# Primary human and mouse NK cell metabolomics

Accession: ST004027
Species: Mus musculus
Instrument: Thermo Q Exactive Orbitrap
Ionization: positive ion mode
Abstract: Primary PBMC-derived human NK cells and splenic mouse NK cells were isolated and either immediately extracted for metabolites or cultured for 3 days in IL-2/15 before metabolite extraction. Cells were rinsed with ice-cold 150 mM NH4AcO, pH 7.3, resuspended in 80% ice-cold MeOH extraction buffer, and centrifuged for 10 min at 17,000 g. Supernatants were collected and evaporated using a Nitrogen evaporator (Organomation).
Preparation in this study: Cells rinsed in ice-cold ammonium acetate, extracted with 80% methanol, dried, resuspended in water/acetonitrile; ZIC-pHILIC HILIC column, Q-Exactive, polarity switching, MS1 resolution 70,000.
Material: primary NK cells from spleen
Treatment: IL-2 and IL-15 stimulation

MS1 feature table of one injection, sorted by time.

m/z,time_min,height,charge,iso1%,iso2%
123.092,15.55,2.2e3,-,-,-
234.170,15.55,1.8e3,-,-,-
167.082,15.55,1.7e3,-,-,-
74.095,15.60,2.4e3,-,-,-
243.159,15.60,2.3e3,-,-,-
245.138,15.60,2.2e3,-,-,-
157.029,15.60,1.9e3,-,-,-
359.205,15.60,1.8e3,-,-,-
223.169,15.60,1.7e3,-,-,-
194.175,15.60,1.3e3,-,-,-
157.086,15.64,3.5e3,-,-,-
684.202,15.64,2.4e3,-,-,-
258.206,15.64,2.2e3,-,-,-
145.097,15.64,2.1e3,-,-,-
274.237,15.64,2.0e3,-,-,-
170.081,15.64,1.8e3,-,-,-
236.149,15.68,2.6e3,-,-,-
217.155,15.68,2.4e3,-,-,-
283.154,15.68,2.2e3,-,-,-
280.175,15.68,2.2e3,-,-,-
170.089,15.68,2.2e3,-,-,-
209.129,15.68,2.1e3,-,-,-
212.085,15.72,1.1e4,-,-,-
143.070,15.72,1.8e3,-,-,-
203.128,15.76,1.8e3,-,-,-
163.112,15.81,2.5e3,-,-,-
174.149,15.81,2.4e3,-,-,-
344.207,15.81,2.0e3,-,-,-
229.107,15.81,1.9e3,-,-,-
264.144,15.81,1.8e3,-,-,-
152.047,15.85,2.9e3,-,-,-
225.149,15.85,2.7e3,-,-,-
148.097,15.85,2.3e3,-,-,-
125.108,15.85,2.3e3,-,-,-
211.144,15.85,2.2e3,-,-,-
331.174,15.85,2.1e3,-,-,-
153.102,15.85,1.8e3,-,-,-
241.180,15.85,1.6e3,-,-,-
255.123,15.85,1.6e3,-,-,-
124.084,15.85,1.5e3,-,-,-
292.212,15.89,2.2e3,-,-,-
213.131,15.89,2.0e3,-,-,-
225.112,15.89,1.9e3,-,-,-
136.087,15.89,1.7e3,-,-,-
121.088,15.89,1.6e3,-,-,-
257.211,15.89,1.4e3,-,-,-
129.102,15.89,1.3e3,-,-,-
284.149,15.92,2.5e3,-,-,-
259.190,15.92,2.1e3,-,-,-
269.247,15.92,2.0e3,-,-,-
189.149,15.92,1.8e3,-,-,-
160.133,15.92,1.7e3,-,-,-
209.158,15.92,1.5e3,-,-,-
346.222,15.96,2.7e3,-,-,-
255.195,15.96,2.4e3,-,-,-
225.185,15.96,2.3e3,-,-,-
331.002,15.96,2.0e3,-,-,-
111.117,15.96,1.7e3,-,-,-
170.081,16.01,2.2e3,-,-,-
125.100,16.01,2.1e3,-,-,-
139.050,16.01,1.7e3,-,-,-
143.049,16.01,1.7e3,-,-,-
153.074,16.05,2.0e3,-,-,-
150.128,16.05,2.0e3,-,-,-
288.144,16.05,1.9e3,-,-,-
286.165,16.09,2.4e3,-,-,-
131.118,16.09,1.9e3,-,-,-
250.128,16.09,1.9e3,-,-,-
226.107,16.14,2.0e3,-,-,-
120.973,16.14,1.7e3,-,-,-
154.990,16.18,2.4e3,-,-,-
262.144,16.18,2.0e3,-,-,-
166.975,16.18,1.7e3,-,-,-
256.059,16.22,4.3e3,-,-,-
401.248,16.22,2.6e3,-,-,-
147.113,16.22,1.8e3,-,-,-
328.202,16.22,1.8e3,-,-,-
302.160,16.22,1.5e3,-,-,-
299.185,16.22,1.3e3,-,-,-
126.103,16.26,1.8e3,-,-,-
300.202,16.29,2.5e3,-,-,-
304.212,16.29,2.4e3,-,-,-
244.191,16.29,2.1e3,-,-,-
161.096,16.29,2.1e3,-,-,-
452.322,16.29,2.1e3,-,-,-
271.227,16.29,1.4e3,-,-,-
212.033,16.34,3.0e3,-,-,-
144.081,16.34,1.8e3,-,-,-
186.944,16.38,3.5e3,-,-,-
162.929,16.38,2.1e3,-,-,-
204.160,16.38,2.0e3,-,-,-
269.138,16.38,1.7e3,-,-,-
324.217,16.42,2.7e3,-,-,-
120.048,16.42,1.9e3,-,-,-
132.066,16.42,1.4e3,-,-,-
274.936,16.46,4.3e3,-,-,-
380.900,16.46,3.6e3,-,-,-
358.918,16.46,3.2e3,-,-,-
238.144,16.46,2.2e3,-,-,-
201.149,16.46,2.0e3,-,-,-
249.185,16.46,1.6e3,-,-,-
163.030,16.46,1.6e3,-,-,-
153.074,16.51,2.7e3,-,-,-
526.882,16.51,2.3e3,-,-,-
252.928,16.51,2.1e3,-,-,-
211.097,16.51,1.7e3,-,-,-
274.910,16.54,5.9e3,-,-,-
296.918,16.54,5.6e3,-,-,-
147.998,16.54,5.6e3,-,-,-
318.900,16.54,3.5e3,-,-,-
162.113,16.54,2.4e3,-,-,-
157.086,16.54,2.3e3,-,-,-
684.202,16.54,2.3e3,-,-,-
202.922,16.54,2.2e3,-,-,-
147.102,16.54,2.1e3,-,-,-
160.133,16.54,2.0e3,-,-,-
131.118,16.54,2.0e3,-,-,-
107.086,16.54,2.0e3,-,-,-
163.112,16.54,2.0e3,-,-,-
243.149,16.54,2.0e3,-,-,-
209.158,16.54,1.9e3,-,-,-
261.160,16.54,1.6e3,-,-,-
208.939,16.54,1.6e3,-,-,-
234.918,16.59,1.3e4,-,-,-
122.007,16.59,4.4e3,-,-,-
212.936,16.59,4.0e3,-,-,-
146.990,16.59,3.3e3,-,-,-
137.984,16.59,2.6e3,-,-,-
136.087,16.59,2.5e3,-,-,-
272.258,16.59,2.3e3,-,-,-
197.129,16.59,2.3e3,-,-,-
104.009,16.59,2.0e3,-,-,-
214.108,16.59,2.0e3,-,-,-
124.084,16.59,1.9e3,-,-,-
88.040,16.59,1.8e3,-,-,-
165.068,16.59,1.6e3,-,-,-
340.882,16.63,3.0e3,-,-,-
74.095,16.63,2.9e3,-,-,-
140.972,16.63,2.7e3,-,-,-
229.155,16.63,2.6e3,-,-,-
142.006,16.63,2.4e3,-,-,-
229.107,16.63,2.2e3,-,-,-
110.060,16.63,2.1e3,-,-,-
206.139,16.63,1.8e3,-,-,-
271.190,16.67,2.5e3,-,-,-
155.118,16.67,2.3e3,-,-,-
250.892,16.71,5.6e3,-,-,-
288.181,16.71,4.5e3,-,-,-
362.217,16.71,1.9e3,-,-,-
129.066,16.71,1.7e3,-,-,-
78.956,16.76,1.4e4,-,-,-
184.920,16.76,8.3e3,-,-,-
146.926,16.76,3.2e3,-,-,-
133.101,16.76,2.7e3,-,-,-
236.165,16.76,2.3e3,-,-,-
177.091,16.76,2.3e3,-,-,-
269.247,16.76,2.2e3,-,-,-
271.154,16.76,2.1e3,-,-,-
326.196,16.76,1.7e3,-,-,-
121.088,16.76,1.4e3,-,-,-
122.946,16.80,6.6e3,-,-,-
266.866,16.80,2.7e3,-,-,-
316.175,16.80,1.9e3,-,-,-
200.894,16.84,5.7e3,-,-,-
260.222,16.84,1.8e3,-,-,-
79.990,16.88,3.2e3,-,-,-
232.118,16.88,2.6e3,-,-,-
401.247,16.88,2.5e3,-,-,-
209.165,16.88,2.1e3,-,-,-
167.082,16.88,2.1e3,-,-,-
189.149,16.88,1.8e3,-,-,-
143.070,16.88,1.7e3,-,-,-
170.126,16.88,1.7e3,-,-,-
120.048,16.88,1.5e3,-,-,-
86.061,16.92,2.5e3,-,-,-
163.030,16.92,2.2e3,-,-,-
136.022,16.92,2.2e3,-,-,-
208.134,16.92,1.8e3,-,-,-
277.155,16.92,1.7e3,-,-,-
209.129,16.96,2.5e3,-,-,-
218.892,16.96,1.7e3,-,-,-
212.081,17.01,3.7e3,-,-,-
216.868,17.01,3.6e3,-,-,-
223.169,17.01,2.3e3,-,-,-
260.857,17.01,1.9e3,-,-,-
288.217,17.01,1.7e3,-,-,-
194.175,17.01,1.6e3,-,-,-
464.373,17.01,1.6e3,-,-,-
184.097,17.01,1.5e3,-,-,-
162.900,17.04,5.6e3,-,-,-
138.920,17.04,3.7e3,-,-,-
96.928,17.04,3.7e3,-,-,-
282.840,17.04,3.4e3,-,-,-
187.133,17.04,2.8e3,-,-,-
298.814,17.04,2.4e3,-,-,-
137.980,17.04,2.3e3,-,-,-
145.086,17.04,2.2e3,-,-,-
200.165,17.04,1.9e3,-,-,-
149.096,17.04,1.9e3,-,-,-
178.874,17.09,4.3e3,-,-,-
